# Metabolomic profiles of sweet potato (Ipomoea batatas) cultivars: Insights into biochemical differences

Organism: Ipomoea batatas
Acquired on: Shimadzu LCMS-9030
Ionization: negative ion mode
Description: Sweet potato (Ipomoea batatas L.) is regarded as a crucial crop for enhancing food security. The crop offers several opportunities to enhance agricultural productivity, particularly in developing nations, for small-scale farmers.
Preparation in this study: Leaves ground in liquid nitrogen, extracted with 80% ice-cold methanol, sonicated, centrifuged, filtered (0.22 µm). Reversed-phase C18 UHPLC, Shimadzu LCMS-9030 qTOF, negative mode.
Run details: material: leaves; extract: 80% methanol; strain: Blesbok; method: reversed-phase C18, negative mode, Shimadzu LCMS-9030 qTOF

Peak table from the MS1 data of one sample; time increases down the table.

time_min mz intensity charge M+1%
4.38 517.266 8.9e2 - -
4.39 663.304 2.9e3 - -
4.39 370.171 1.1e3 - -
4.39 434.445 8.8e2 - -
4.39 453.215 2.4e3 - -
4.39 727.264 1.4e3 - -
4.39 649.305 1.2e3 - -
4.39 523.239 8.6e2 - -
4.40 511.244 2.4e3 - -
4.40 687.233 1.1e3 - -
4.40 469.228 9.0e2 - -
4.40 380.994 1.4e3 - -
4.41 337.133 3.1e3 - -
4.41 664.307 1.3e3 - -
4.41 499.220 8.6e2 - -
4.41 451.210 1.8e3 - -
4.41 572.254 1.4e3 - -
4.41 585.200 1.4e3 - -
4.41 583.223 9.5e2 - -
4.41 531.231 8.6e2 - -
4.42 622.297 1.6e3 - -
4.42 455.227 1.3e3 - -
4.42 675.268 1.2e3 - -
4.42 374.636 8.6e2 - -
4.42 383.118 2.2e3 1 33
4.42 713.283 1.3e3 - -
4.42 677.285 1.2e3 - -
4.42 745.313 8.7e2 - -
4.43 495.260 1.1e3 - -
4.43 379.062 9.4e2 - -
4.43 447.257 8.8e2 - -
4.43 631.208 3.2e3 1 36
4.43 687.267 1.2e3 - -
4.43 533.238 8.2e2 - -
4.43 757.275 2.5e3 - -
4.43 407.139 1.4e3 - -
4.43 305.069 8.5e2 - -
4.44 579.281 3.2e3 1 38
4.44 495.237 1.8e3 - -
4.44 453.208 1.5e3 - -
